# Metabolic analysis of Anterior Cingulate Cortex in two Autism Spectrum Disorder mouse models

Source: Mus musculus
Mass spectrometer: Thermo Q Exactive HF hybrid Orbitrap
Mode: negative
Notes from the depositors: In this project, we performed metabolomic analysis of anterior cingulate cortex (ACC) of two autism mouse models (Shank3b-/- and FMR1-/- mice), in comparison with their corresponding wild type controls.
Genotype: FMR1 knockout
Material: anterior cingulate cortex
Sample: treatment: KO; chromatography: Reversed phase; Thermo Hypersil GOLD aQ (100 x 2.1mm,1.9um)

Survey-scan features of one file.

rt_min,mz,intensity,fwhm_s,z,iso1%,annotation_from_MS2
15.08,640.3483,1.2e6,6,1,47,
15.13,524.3005,3.7e6,7,1,26,
15.14,216.8543,1.4e6,20,-,-,
15.16,269.2492,9.4e6,9,-,-,
15.18,480.3109,3.2e6,5,1,27,
15.19,307.2649,2.8e7,5,1,22,
15.22,160.9360,3.8e6,88,-,-,
15.22,243.2155,2.2e6,18,-,-,
15.23,744.5576,1.3e6,13,1,47,C41H79NO8P-
15.25,343.1411,2.2e6,14,1,24,
15.25,357.2808,1.3e6,7,1,25,
15.29,295.2650,4.4e6,10,1,21,
15.32,582.3792,3.5e6,6,1,31,LPC 18:0; C26H54NO7P [M+CH3COO]-
15.38,333.2808,1.9e6,9,1,24,
15.41,283.2645,2.3e8,6,1,20,
15.43,790.5417,3.0e6,10,1,51,C45H78NO8P [M-H]-
15.52,359.2964,1.3e6,5,1,29,
15.54,309.2806,2.8e7,5,1,22,
15.73,917.9834,1.9e6,21,2,55,
15.76,917.4818,1.9e6,22,-,-,
15.78,766.5419,2.3e6,10,1,47,
15.90,820.6100,2.8e6,20,-,-,PC 34:0; C42H84NO8P [M+CH3COO]-
15.93,821.6135,1.4e6,22,1,29,
15.95,607.4266,6.6e6,108,1,47,C32H63O8S-
15.95,685.4043,3.8e6,63,-,-,
15.95,857.5214,1.3e6,15,1,49,
16.00,792.5786,4.6e6,15,1,46,
16.01,625.3830,2.8e6,62,-,-,
16.07,686.4064,2.0e6,64,-,-,
16.07,626.3850,1.4e6,63,-,-,
16.09,639.3988,1.2e6,75,1,51,
16.12,337.3120,2.2e6,8,1,21,
16.14,762.5100,7.7e6,7,1,48,
16.23,774.5468,1.7e6,8,1,49,
16.24,846.6251,8.5e6,18,1,52,PC 36:1; C44H86NO8P [M+CH3COO]-
16.26,818.5943,5.1e6,16,1,50,
16.26,862.6203,1.2e6,19,1,52,
16.29,547.4052,1.1e6,88,-,-,
16.36,738.5104,2.0e6,6,1,45,
16.37,788.5251,2.1e6,7,1,50,PE 40:7; C45H76NO8P [M-H]-
16.39,622.5432,2.8e6,7,1,42,
16.39,562.5217,1.8e6,7,1,40,
16.39,728.5627,1.3e6,9,1,48,
16.54,864.5783,7.9e6,10,1,54,PC 38:6; C46H80NO8P [M+CH3COO]-
16.57,834.5319,1.6e6,20,1,52,PS 40:6; C46H78NO10P [M-H]-
16.58,764.5236,1.7e6,7,1,46,PE 38:5; C43H76NO8P [M-H]-
16.66,746.5154,4.9e6,8,1,51,
16.71,790.5634,1.6e6,11,1,47,
16.77,840.5786,3.4e6,9,1,50,
16.86,131.0140,1.3e6,10,-,-,
